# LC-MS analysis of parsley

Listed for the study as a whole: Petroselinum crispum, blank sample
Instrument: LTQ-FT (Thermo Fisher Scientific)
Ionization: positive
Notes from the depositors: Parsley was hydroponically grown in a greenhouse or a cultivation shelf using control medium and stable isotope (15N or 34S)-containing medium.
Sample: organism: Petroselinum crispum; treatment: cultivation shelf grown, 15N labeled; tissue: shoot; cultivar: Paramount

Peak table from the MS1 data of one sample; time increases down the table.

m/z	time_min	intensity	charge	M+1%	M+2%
517.7156	75.31	6.0e4	-	-	-
573.1750	75.31	5.9e4	1	37	-
614.7432	75.31	5.4e4	-	-	-
519.2126	75.31	4.9e4	1	27	-
560.3188	75.31	4.8e4	-	-	-
516.9703	75.31	4.7e4	-	-	-
561.1944	75.31	4.6e4	-	-	-
502.6346	75.31	4.3e4	-	-	-
789.8530	75.31	4.1e4	-	-	-
1120.6048	75.31	4.1e4	-	-	-
481.1332	75.31	4.1e4	-	-	-
747.0845	75.31	4.0e4	-	-	-
675.7526	75.31	4.0e4	-	-	-
847.0743	75.31	3.7e4	-	-	-
1122.3556	75.31	3.6e4	-	-	-
613.6925	75.31	3.4e4	-	-	-
1105.7771	75.31	3.4e4	-	-	-
477.6061	75.34	1.0e5	1	15	-
203.0338	75.34	8.2e4	1	14	-
203.0331	75.34	6.0e4	1	19	-
552.9116	75.34	4.8e4	-	-	-
244.0604	75.37	3.5e4	-	-	-
1124.1127	75.39	4.2e4	-	-	-
1127.6425	75.39	3.4e4	-	-	-
691.1203	75.42	7.0e4	-	-	-
614.3173	75.45	4.7e4	-	-	-
691.1051	75.45	4.3e4	-	-	-
552.8903	75.45	4.1e4	-	-	-
711.2433	75.50	3.5e4	1	40	-
517.1854	75.53	6.8e4	1	37	-
767.2098	75.53	5.8e4	1	39	16
535.1960	75.56	1.3e5	1	29	-
751.2358	75.56	7.1e4	1	44	13
614.3390	75.59	4.3e4	-	-	-
253.0858	75.62	3.6e4	-	-	-
519.3207	75.96	1.2e5	1	28	5
615.4040	75.96	3.7e4	1	34	13
717.3454	75.99	3.7e4	1	37	-
517.3367	75.99	3.4e4	1	30	-
661.3787	76.02	1.2e5	1	32	7
701.3712	76.02	4.9e4	1	34	-
499.3261	76.02	4.0e4	1	38	-
614.3255	76.14	4.6e4	-	-	-
402.3574	76.14	4.5e4	-	-	-
552.8943	76.14	4.1e4	-	-	-
691.1112	76.14	3.7e4	-	-	-
691.0980	76.17	3.6e4	-	-	-
614.3090	76.23	4.5e4	-	-	-
552.8772	76.23	3.8e4	-	-	-
614.3465	76.28	4.2e4	-	-	-
552.9112	76.28	3.6e4	-	-	-
614.3309	76.34	4.3e4	-	-	-
552.9030	76.34	3.6e4	-	-	-
691.1204	76.34	3.6e4	-	-	-
715.2742	76.45	5.8e4	1	42	12
187.1822	76.80	3.4e4	-	-	-
529.2768	77.01	7.3e4	1	29	-
545.2508	77.01	6.1e4	1	28	9
524.3214	77.08	3.4e4	1	32	-
614.3429	77.42	3.9e4	-	-	-
549.3727	77.48	4.2e4	1	34	-
679.3896	77.51	4.1e4	1	41	-
614.3290	77.51	4.0e4	-	-	-
696.4159	77.51	3.6e4	1	37	-
552.8985	77.51	3.6e4	-	-	-
614.3024	77.56	3.6e4	-	-	-
471.2949	77.59	9.9e4	1	27	-
489.3055	77.59	8.3e4	1	25	-
327.2528	77.59	3.7e4	1	20	-
506.3320	77.62	8.6e4	1	27	-
614.3516	77.79	3.9e4	-	-	-
614.3320	77.87	4.1e4	-	-	-
1113.7842	77.87	3.8e4	-	-	-
1114.0334	77.91	1.3e5	-	-	-
337.2735	78.19	5.5e4	-	-	-
614.3593	78.19	3.8e4	-	-	-
337.2736	78.30	8.1e4	1	21	-
957.5726	78.30	5.0e4	1	39	13
341.2110	78.32	8.3e4	1	22	-
359.2215	78.32	8.1e4	1	31	-
381.2034	78.35	5.2e4	1	23	-
614.3276	78.35	3.5e4	-	-	-
614.3514	78.49	4.1e4	-	-	-
552.8951	78.91	3.6e4	-	-	-
614.3249	78.94	3.8e4	-	-	-
493.3369	79.11	1.2e5	1	25	-
677.3719	79.11	7.7e4	1	29	10
1326.8001	79.11	6.5e4	1	66	32
674.3635	79.11	4.1e4	2	58	-
331.2841	79.15	7.3e4	1	23	-
475.3264	79.15	6.8e4	1	22	-
693.3455	79.18	8.0e4	-	-	-
479.2800	79.64	5.6e4	1	29	-
957.5732	79.64	5.6e4	1	57	16
478.2927	79.67	4.2e4	1	30	40
614.3540	79.67	3.4e4	-	-	-
614.3638	80.07	3.5e4	-	-	-
552.9190	80.19	3.5e4	-	-	-
236.1856	80.22	3.5e4	-	-	-
532.3478	80.70	1.2e5	1	28	-
515.3212	80.70	6.9e4	1	34	-
353.2685	80.70	6.7e4	1	28	-
553.2772	80.70	6.0e4	1	32	7
537.3032	80.70	4.8e4	1	28	-
655.3894	80.99	1.2e5	1	29	7
672.4163	80.99	7.8e4	1	33	8
327.2712	81.49	3.6e4	1	12	-
520.3397	81.52	6.0e4	1	30	-
614.3465	81.52	4.8e4	-	-	-
552.9133	81.52	4.2e4	-	-	-
599.3139	81.57	3.4e4	-	-	-
614.3370	81.63	5.2e4	-	-	-
552.9054	81.63	4.4e4	-	-	-
691.1311	81.68	4.4e4	-	-	-
833.6218	81.73	7.9e4	1	48	15
614.3538	81.73	5.7e4	-	-	-
691.1430	81.73	4.6e4	-	-	-
204.1016	81.75	4.5e4	1	14	-
341.2505	81.78	4.2e4	1	21	-
552.8966	81.78	3.8e4	-	-	-
614.3178	81.80	4.5e4	-	-	-
327.2713	81.83	6.1e4	1	19	-
691.1201	81.85	4.3e4	-	-	-
552.9034	81.85	4.0e4	-	-	-
651.1554	81.87	6.3e4	1	27	-
204.1019	81.90	5.0e4	1	22	-
552.8892	81.92	3.9e4	-	-	-
599.4092	81.95	4.5e4	-	-	-
517.1855	81.97	1.1e5	1	35	-
583.3980	81.97	6.4e4	1	44	11
633.4147	81.97	5.5e4	1	50	-
552.9104	81.97	3.4e4	-	-	-
491.3519	82.00	4.3e4	1	34	-
614.3524	82.00	3.9e4	-	-	-
614.3452	82.02	3.6e4	-	-	-
483.3210	82.28	5.7e4	1	24	-
614.3502	82.43	3.6e4	-	-	-
251.2000	82.49	4.0e4	-	-	-
355.2264	82.57	4.9e4	-	-	-
271.0964	82.60	3.6e4	1	14	-
614.3397	82.62	4.1e4	-	-	-
691.1303	82.62	3.5e4	-	-	-
904.4589	82.65	7.8e4	-	-	-
433.2507	82.65	4.4e4	1	35	-
251.2004	82.68	8.6e4	1	18	-
887.4919	82.68	5.5e4	1	60	13
858.3991	82.68	4.1e4	-	-	-
882.5358	82.70	7.8e4	1	55	17
614.3071	82.70	4.2e4	-	-	-
691.0939	82.70	3.6e4	-	-	-
919.4283	82.73	4.7e4	1	57	45
552.8809	82.73	3.6e4	-	-	-
859.4067	82.76	6.0e4	1	47	43
395.2191	82.76	5.8e4	1	25	-
614.3436	82.82	4.6e4	-	-	-
552.9103	82.82	3.8e4	-	-	-
614.3211	82.87	4.8e4	-	-	-
691.1101	82.87	3.9e4	-	-	-
797.3377	82.92	4.2e4	1	42	15
552.8932	82.98	3.9e4	-	-	-
614.3134	83.03	4.6e4	-	-	-
552.8839	83.03	4.1e4	-	-	-
691.0988	83.03	3.9e4	-	-	-
522.3284	83.11	4.2e4	1	15	-
520.3398	83.19	9.5e4	1	42	9
552.8969	83.24	4.2e4	-	-	-
614.3337	83.27	4.6e4	-	-	-
552.9036	83.27	4.3e4	-	-	-
691.1238	83.27	4.1e4	-	-	-
552.9175	83.38	3.6e4	-	-	-
953.5888	83.41	5.4e4	1	53	17
614.3207	83.46	3.9e4	-	-	-
433.2583	83.49	1.2e5	1	25	-
450.2848	83.52	7.2e4	1	27	-
614.3450	83.52	3.9e4	-	-	-
552.9110	83.52	3.5e4	-	-	-
691.1331	83.52	3.4e4	-	-	-
471.2142	83.54	1.2e5	1	24	-
455.2403	83.57	7.5e4	-	-	-
614.3261	83.62	3.7e4	-	-	-
887.5407	83.67	7.4e4	1	46	13
455.2810	83.73	3.9e4	1	27	-
909.5727	83.78	8.5e4	1	45	13
454.2927	83.78	3.9e4	1	28	-
614.3464	83.81	3.5e4	-	-	-
614.3545	83.84	4.2e4	-	-	-
343.2267	84.24	8.2e4	1	24	-
523.2795	84.28	7.1e4	1	25	-
714.4424	84.34	6.9e4	1	39	9
679.4051	84.34	4.7e4	1	38	10
719.3979	84.34	4.0e4	1	41	-
735.3709	84.34	3.9e4	1	42	-
517.3522	84.34	3.8e4	1	30	-
327.2713	84.72	3.5e4	-	-	-
327.2713	85.38	3.9e4	1	19	-
534.3636	85.83	6.4e4	1	29	-
499.3263	85.83	4.4e4	1	28	-
555.2928	85.83	3.7e4	1	34	-
327.2713	85.86	3.5e4	1	23	-
249.1978	85.92	1.2e5	1	19	-
614.3465	85.92	3.6e4	-	-	-
614.3543	86.01	3.5e4	-	-	-
233.0444	86.03	4.0e4	-	-	-
327.2712	86.06	3.7e4	-	-	-
301.1069	86.09	4.8e4	1	19	-
481.3053	86.24	7.2e4	1	29	-
327.2712	86.37	3.9e4	-	-	-
614.3224	86.71	3.5e4	-	-	-
203.0330	86.74	3.7e4	1	11	-
614.3440	86.84	4.0e4	-	-	-
552.9081	86.84	3.4e4	-	-	-
614.3229	86.92	4.9e4	-	-	-
691.1065	86.92	3.9e4	-	-	-
552.8910	86.95	4.2e4	-	-	-
272.0995	86.95	4.0e4	-	-	-
497.3365	86.95	3.6e4	1	25	-
203.0331	87.00	1.2e5	1	20	-
560.1588	87.00	5.4e4	2	70	-
614.3470	87.00	5.3e4	-	-	-
552.9134	87.00	4.9e4	-	-	-
691.1387	87.00	4.3e4	-	-	-
244.0604	87.03	6.9e4	1	16	-
614.3360	87.03	6.2e4	-	-	-
911.3693	87.03	5.9e4	1	60	17
691.1242	87.03	5.0e4	-	-	-
552.9058	87.06	4.0e4	-	-	-
552.9005	87.09	5.0e4	-	-	-
614.3219	87.12	4.3e4	-	-	-
485.3411	87.12	3.8e4	1	40	-
552.8911	87.12	3.8e4	-	-	-
691.1101	87.12	3.5e4	-	-	-
327.2712	87.14	4.1e4	1	26	-
327.2713	88.05	4.4e4	-	-	-
547.3160	88.22	5.8e4	1	41	-
327.2713	88.80	4.8e4	-	-	-
663.3714	88.91	9.2e4	1	36	7
623.3788	88.91	6.0e4	1	43	8
605.3685	88.91	3.8e4	1	42	-
679.3453	88.97	1.0e5	1	36	8
507.3212	89.10	4.1e4	1	29	-
614.3447	89.25	3.7e4	-	-	-
614.3343	89.33	3.7e4	-	-	-
809.6221	89.45	6.6e4	1	48	-
614.3162	89.45	4.1e4	-	-	-
614.3077	89.50	3.5e4	-	-	-
496.3398	89.53	8.1e4	-	-	-
691.1084	89.53	3.4e4	-	-	-
535.2928	89.56	3.5e4	1	33	-
614.3449	89.73	3.6e4	-	-	-
614.3543	89.79	3.8e4	-	-	-
552.8929	89.91	3.5e4	-	-	-
614.3236	89.94	3.7e4	-	-	-
614.3080	90.09	3.7e4	-	-	-
614.3295	90.15	4.1e4	-	-	-
552.8996	90.15	3.4e4	-	-	-
614.3020	90.36	3.7e4	-	-	-
373.1775	90.41	3.7e4	1	22	-
671.4259	90.44	4.0e4	1	33	-
614.3202	90.51	3.7e4	-	-	-
552.8906	90.51	3.4e4	-	-	-
691.4052	90.74	3.9e4	1	38	-
726.4420	90.77	1.2e5	1	38	6
747.3719	90.77	6.4e4	1	39	-
731.3976	90.77	5.2e4	1	35	9
282.2791	91.08	3.4e4	1	17	-
295.2267	91.14	3.6e4	-	-	-
295.2267	91.27	3.9e4	1	13	-
614.3343	91.33	3.6e4	-	-	-
909.4612	91.33	3.4e4	-	-	-
888.5318	91.48	8.8e4	-	-	-
853.4951	91.51	6.6e4	1	44	13
679.3458	91.51	4.6e4	1	37	-
658.4159	91.61	9.1e4	1	36	8
889.5354	91.61	4.5e4	1	27	-
614.3057	91.61	3.9e4	-	-	-
583.4147	91.71	1.3e5	1	51	-
651.4257	91.77	3.7e4	1	44	-
377.1019	91.77	3.5e4	1	21	-
614.3584	92.00	3.8e4	-	-	-
684.4319	92.03	8.9e4	1	45	7
705.3612	92.07	6.9e4	1	42	6
689.3875	92.07	5.6e4	1	45	-
614.3260	92.10	3.6e4	-	-	-
338.3416	92.21	3.7e4	-	-	-
614.3091	92.48	3.5e4	-	-	-
1082.5376	92.80	4.3e4	3	153	-
726.4421	93.04	3.7e4	1	50	-
614.3343	93.04	3.7e4	-	-	-
614.3523	93.14	3.5e4	-	-	-
524.3557	93.20	5.8e4	-	-	-
614.3421	93.20	3.6e4	-	-	-
327.2713	93.27	6.1e4	-	-	-
614.3247	93.30	3.6e4	-	-	-
614.3498	93.42	3.8e4	-	-	-
552.9163	93.42	3.4e4	-	-	-
660.4317	93.55	3.9e4	1	32	-
691.1278	93.55	3.5e4	-	-	-
614.3402	93.75	3.4e4	-	-	-
827.3850	93.78	9.4e4	1	50	12
614.3170	93.95	4.0e4	-	-	-
552.8888	93.95	3.6e4	-	-	-
565.4042	93.98	3.9e4	1	44	-
651.4256	93.98	3.9e4	-	-	-
583.4147	94.01	1.3e5	1	44	10
635.4308	94.01	9.2e4	1	46	9
601.4254	94.01	7.6e4	1	52	10
614.3433	94.01	4.0e4	-	-	-
691.1342	94.01	3.4e4	-	-	-
691.1219	94.11	3.7e4	-	-	-
684.4320	94.33	4.2e4	1	48	-
691.1260	94.33	3.8e4	-	-	-
614.3345	94.36	4.7e4	-	-	-
552.9037	94.36	4.2e4	-	-	-
889.3866	94.40	3.7e4	1	52	15
614.3456	94.46	4.3e4	-	-	-
796.5214	94.53	4.6e4	1	53	14
552.8930	94.62	3.8e4	-	-	-
704.4065	94.82	1.1e5	1	24	5
614.3196	94.91	4.6e4	-	-	-
552.8891	94.91	4.1e4	-	-	-
691.1127	94.97	3.9e4	-	-	-
552.8956	95.00	4.0e4	-	-	-
327.2714	95.06	6.1e4	-	-	-
691.1153	95.06	3.5e4	-	-	-
614.3426	95.09	3.7e4	-	-	-
635.4309	95.26	6.4e4	-	-	-
618.4220	95.26	4.2e4	-	-	-
691.0980	95.32	4.0e4	-	-	-
617.4201	95.35	1.3e5	-	-	-
614.3104	95.35	4.6e4	-	-	-
614.3195	95.38	4.3e4	-	-	-
614.2947	95.43	4.3e4	-	-	-
552.8696	95.43	3.8e4	-	-	-
691.0807	95.43	3.6e4	-	-	-
409.1775	95.46	8.4e4	1	23	8
531.3681	95.46	5.3e4	1	44	-
763.4181	95.46	5.0e4	1	58	12
513.3574	95.46	3.6e4	1	30	-
731.3768	95.49	9.5e4	1	41	8
693.4209	95.52	9.2e4	1	40	-
552.8792	95.52	4.3e4	-	-	-
715.4032	95.52	3.4e4	1	53	-
614.3038	95.55	4.9e4	-	-	-
601.4253	95.77	7.4e4	1	46	11
583.4148	95.84	8.3e4	1	47	10
614.3362	95.87	4.1e4	-	-	-
614.3200	96.00	4.5e4	-	-	-
552.8919	96.00	3.7e4	-	-	-
691.1070	96.00	3.4e4	-	-	-
614.3388	96.09	4.1e4	-	-	-
552.8949	96.13	3.9e4	-	-	-
691.1140	96.13	3.6e4	-	-	-
614.3254	96.16	4.5e4	-	-	-
703.4032	96.37	6.3e4	1	45	8
614.3351	96.37	4.3e4	-	-	-
552.9035	96.37	3.6e4	-	-	-
691.1257	96.37	3.6e4	-	-	-
719.3770	96.44	1.2e5	1	47	9
663.4104	96.44	3.4e4	-	-	-
645.4001	96.44	3.4e4	1	40	-
796.5215	96.47	5.3e4	1	52	-
614.3450	96.47	4.5e4	-	-	-
552.9107	96.47	4.3e4	-	-	-
691.1345	96.47	4.1e4	-	-	-
614.3510	96.71	4.1e4	-	-	-
552.9169	96.71	3.4e4	-	-	-
864.5264	96.75	5.3e4	1	51	15
614.3133	96.82	4.6e4	-	-	-
552.8851	96.82	3.9e4	-	-	-
651.1559	96.86	3.6e4	-	-	-
614.2903	96.86	3.5e4	-	-	-
839.4709	96.89	5.4e4	1	51	-
823.4975	96.93	3.6e4	1	43	-
1076.8745	96.93	3.4e4	-	-	-
818.5415	96.97	1.1e5	1	46	14
710.4478	96.97	5.3e4	1	52	-
731.3772	96.97	3.9e4	1	34	-
614.3262	97.01	4.8e4	-	-	-
552.8953	97.01	4.2e4	-	-	-
1077.2066	97.04	7.4e4	3	177	-
614.3444	97.15	4.4e4	-	-	-
473.3626	97.23	1.3e5	1	27	6
820.5998	97.26	3.8e4	1	48	-
847.5001	97.30	4.6e4	1	65	22
885.4555	97.34	6.1e4	-	-	-
940.5793	97.37	5.5e4	1	59	15
552.9013	97.37	3.6e4	-	-	-
817.4506	97.48	7.9e4	-	-	-
327.2714	97.51	7.6e4	1	23	-
691.1137	97.51	3.5e4	-	-	-
797.5044	97.62	4.2e4	1	42	-
618.4289	97.65	3.6e4	1	46	-
776.5733	97.65	3.5e4	1	38	-
614.3177	97.73	3.8e4	-	-	-
614.3047	97.76	4.2e4	-	-	-
691.0927	97.76	3.9e4	-	-	-
691.1063	97.83	3.5e4	-	-	-
801.4764	97.87	4.7e4	1	48	-
818.4538	97.90	4.0e4	-	-	-
803.3851	97.94	1.2e5	1	44	12
